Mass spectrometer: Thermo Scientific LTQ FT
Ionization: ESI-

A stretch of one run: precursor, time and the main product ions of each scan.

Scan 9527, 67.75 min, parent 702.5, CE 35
255.2 [29] 256.1 [4] 267.2 [100] 268.3 [15]
452.3 [15] 453.3 [4]

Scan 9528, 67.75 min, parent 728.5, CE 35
267.2 [100] 268.3 [15] 281.2 [51] 282.3 [8]
464.2 [4] 478.2 [17] 479.3 [3] 659.2 [7]
660.4 [4] 680.2 [4] 681.2 [4]

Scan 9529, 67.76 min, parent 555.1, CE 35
163.1 [5] 271.0 [34] 272.1 [4] 283.0 [100]
284.0 [15]

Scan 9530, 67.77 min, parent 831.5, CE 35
241.0 [20] 255.2 [45] 259.0 [4] 277.1 [17]
291.3 [4] 297.0 [15] 391.2 [66] 392.1 [6]
413.1 [6] 536.4 [4] 553.2 [100] 554.1 [31]
571.3 [31] 572.4 [9] 575.2 [32] 576.2 [4]
593.3 [3] 728.9 [5] 762.3 [3] 768.4 [3]
769.4 [9] 770.5 [5] 771.7 [4] 783.1 [5]
784.2 [5] 785.3 [4]

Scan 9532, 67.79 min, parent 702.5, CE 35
255.2 [28] 256.2 [5] 267.1 [100] 268.2 [13]
452.2 [13] 453.2 [3]

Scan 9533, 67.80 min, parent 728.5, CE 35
267.2 [100] 268.2 [15] 281.2 [48] 282.3 [8]
295.3 [3] 464.3 [4] 478.2 [14] 479.1 [3]
659.2 [8] 680.0 [4] 681.1 [4]

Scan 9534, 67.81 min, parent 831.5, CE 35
241.0 [13] 255.2 [38] 256.3 [4] 277.2 [8]
278.1 [3] 297.1 [16] 391.0 [60] 392.1 [13]
413.1 [9] 553.2 [100] 554.2 [15] 571.2 [19]
572.2 [5] 575.2 [29] 576.4 [4] 669.0 [4]
711.1 [3] 728.9 [7] 752.4 [3] 769.4 [5]
783.4 [6] 784.3 [4]

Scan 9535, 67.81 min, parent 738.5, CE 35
277.3 [4] 279.2 [100] 280.3 [18] 476.2 [14]

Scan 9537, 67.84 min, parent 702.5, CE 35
255.2 [27] 256.3 [4] 267.2 [100] 268.2 [13]
452.2 [17] 453.4 [4]

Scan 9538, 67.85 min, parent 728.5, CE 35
267.1 [100] 268.3 [12] 281.3 [45] 282.3 [7]
464.3 [3] 478.1 [18] 479.2 [5] 659.2 [8]
660.2 [4] 680.1 [5] 709.9 [5]

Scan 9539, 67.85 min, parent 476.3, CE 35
279.2 [100] 280.3 [19]

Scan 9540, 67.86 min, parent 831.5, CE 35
241.1 [20] 255.3 [33] 256.3 [7] 277.3 [15]
297.0 [10] 391.2 [66] 392.2 [10] 409.1 [4]
413.1 [9] 414.2 [3] 536.2 [4] 553.2 [100]
554.3 [24] 571.2 [20] 572.2 [3] 575.1 [19]
576.2 [4] 669.2 [3] 727.7 [3] 729.0 [10]
752.3 [6] 769.2 [5] 770.3 [5] 784.1 [3]
786.1 [4]

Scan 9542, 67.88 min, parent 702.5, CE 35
255.2 [28] 267.2 [100] 268.3 [11] 452.1 [15]

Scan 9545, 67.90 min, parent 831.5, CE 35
241.0 [16] 255.3 [48] 256.3 [5] 277.3 [13]
278.2 [4] 297.1 [14] 391.2 [64] 392.2 [8]
413.2 [10] 501.7 [5] 553.2 [100] 554.3 [32]
571.3 [24] 572.2 [6] 575.2 [23] 576.3 [6]
593.1 [4] 728.7 [14] 762.2 [5] 771.5 [5]
785.7 [5] 814.3 [6]

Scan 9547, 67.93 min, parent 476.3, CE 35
279.2 [100] 280.2 [20]

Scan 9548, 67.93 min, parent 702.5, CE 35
255.2 [34] 256.2 [3] 267.2 [100] 268.3 [16]
452.1 [13]

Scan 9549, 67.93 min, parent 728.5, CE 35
267.2 [100] 268.3 [14] 281.2 [53] 282.3 [9]
295.3 [4] 464.3 [4] 478.2 [20] 479.2 [4]
659.2 [8] 660.3 [5] 710.1 [4]

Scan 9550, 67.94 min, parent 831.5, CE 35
240.9 [20] 255.3 [34] 277.1 [14] 278.2 [3]
297.0 [12] 391.0 [54] 392.2 [9] 413.0 [4]
536.0 [3] 553.2 [100] 554.2 [14] 571.2 [20]
575.1 [18] 670.2 [3] 710.5 [5] 727.8 [4]
728.5 [5] 761.8 [3] 769.4 [6] 784.1 [3]

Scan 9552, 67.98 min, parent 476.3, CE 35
279.2 [100] 280.2 [20]

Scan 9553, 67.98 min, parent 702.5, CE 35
255.2 [30] 267.2 [100] 268.3 [17] 452.2 [17]

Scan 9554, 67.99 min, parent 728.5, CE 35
267.2 [100] 268.3 [13] 281.2 [55] 282.4 [9]
478.2 [19] 659.2 [6] 660.3 [4] 681.0 [4]
710.0 [5]

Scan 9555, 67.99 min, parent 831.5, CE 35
241.0 [14] 255.3 [33] 256.3 [8] 277.2 [16]
297.1 [13] 315.1 [3] 391.1 [66] 392.2 [13]
413.1 [9] 553.2 [100] 554.3 [19] 571.2 [21]
572.3 [7] 575.3 [16] 576.3 [5] 727.7 [5]
729.0 [9] 752.0 [4] 753.2 [5] 769.2 [8]
770.3 [6] 771.3 [4] 784.1 [5] 814.4 [3]

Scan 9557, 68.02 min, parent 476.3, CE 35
279.2 [100] 280.2 [15] 461.2 [4]

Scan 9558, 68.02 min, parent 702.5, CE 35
255.2 [28] 256.3 [3] 267.1 [100] 268.2 [15]
452.1 [12] 453.2 [4]

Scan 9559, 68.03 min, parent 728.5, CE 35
267.2 [100] 268.2 [14] 281.2 [49] 282.4 [9]
464.2 [5] 478.1 [18] 479.2 [3] 659.3 [7]

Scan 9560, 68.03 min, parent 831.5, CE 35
241.0 [17] 255.3 [28] 256.3 [5] 277.2 [16]
297.1 [11] 391.1 [59] 392.2 [6] 413.3 [6]
553.2 [100] 554.2 [21] 571.4 [23] 575.1 [31]
576.1 [6] 711.1 [4] 728.0 [4] 728.9 [4]
769.5 [6] 770.5 [5] 783.1 [4] 785.6 [6]

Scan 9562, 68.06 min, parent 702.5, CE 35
255.2 [28] 256.2 [3] 267.2 [100] 268.2 [14]
452.2 [17]

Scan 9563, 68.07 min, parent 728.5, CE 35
267.2 [100] 268.2 [13] 281.2 [50] 282.4 [6]
295.3 [3] 478.1 [15] 479.1 [4] 659.2 [6]

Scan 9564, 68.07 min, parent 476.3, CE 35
279.2 [100] 280.1 [16] 461.2 [4]

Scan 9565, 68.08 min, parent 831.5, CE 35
241.1 [19] 255.2 [42] 256.3 [8] 259.1 [3]
277.2 [15] 296.9 [16] 315.0 [4] 391.1 [65]
392.1 [9] 413.0 [10] 553.2 [100] 554.3 [22]
571.3 [21] 572.4 [5] 575.1 [24] 576.1 [10]
711.2 [3] 727.8 [5] 728.7 [7] 760.9 [4]
769.4 [9] 771.6 [3] 783.6 [6] 785.0 [4]
786.3 [7]

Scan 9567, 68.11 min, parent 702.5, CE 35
255.2 [28] 256.2 [3] 267.2 [100] 268.3 [12]
452.2 [15]

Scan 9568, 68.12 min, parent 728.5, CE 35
267.2 [100] 268.2 [14] 281.2 [48] 282.3 [8]
295.4 [4] 478.2 [16] 659.5 [5]

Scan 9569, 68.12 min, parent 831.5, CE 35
241.0 [14] 255.3 [37] 256.2 [7] 277.1 [17]
297.0 [11] 391.1 [51] 392.1 [5] 413.1 [11]
553.2 [100] 554.2 [15] 571.2 [24] 572.2 [5]
575.1 [25] 576.1 [4] 593.3 [3] 727.9 [5]
729.1 [6] 761.6 [3] 763.0 [3] 769.5 [5]
783.3 [5]

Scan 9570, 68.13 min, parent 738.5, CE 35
277.2 [3] 279.2 [100] 280.2 [14] 476.1 [12]
477.2 [4]

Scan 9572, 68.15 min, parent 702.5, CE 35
255.2 [25] 256.2 [5] 267.2 [100] 268.2 [16]
452.2 [15]

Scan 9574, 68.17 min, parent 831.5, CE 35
241.0 [19] 255.2 [48] 256.3 [6] 277.2 [10]
297.0 [16] 298.0 [4] 391.2 [62] 392.2 [14]
413.1 [8] 414.2 [4] 553.2 [100] 554.2 [22]
571.2 [19] 575.2 [27] 576.4 [8] 593.2 [3]
711.0 [6] 727.7 [4] 729.0 [8] 769.4 [9]
783.0 [4] 813.2 [3]

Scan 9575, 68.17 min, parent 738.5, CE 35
277.1 [7] 279.2 [100] 280.2 [13] 476.2 [13]

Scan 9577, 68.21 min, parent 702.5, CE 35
255.1 [32] 256.2 [3] 267.2 [100] 268.3 [14]
452.3 [15] 453.3 [3]

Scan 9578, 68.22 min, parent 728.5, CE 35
267.2 [100] 268.1 [12] 281.1 [58] 282.3 [5]
295.3 [5] 464.2 [3] 478.2 [23] 479.3 [4]
659.1 [9] 710.0 [8]

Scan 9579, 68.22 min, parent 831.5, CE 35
241.1 [15] 255.3 [35] 256.3 [7] 277.2 [11]
297.1 [19] 391.1 [54] 392.1 [9] 413.0 [10]
553.1 [100] 554.2 [21] 571.4 [17] 575.2 [27]
576.2 [7] 727.9 [6] 728.9 [11] 761.4 [4]
769.4 [5] 770.5 [4] 772.5 [3] 783.3 [5]
785.3 [3]
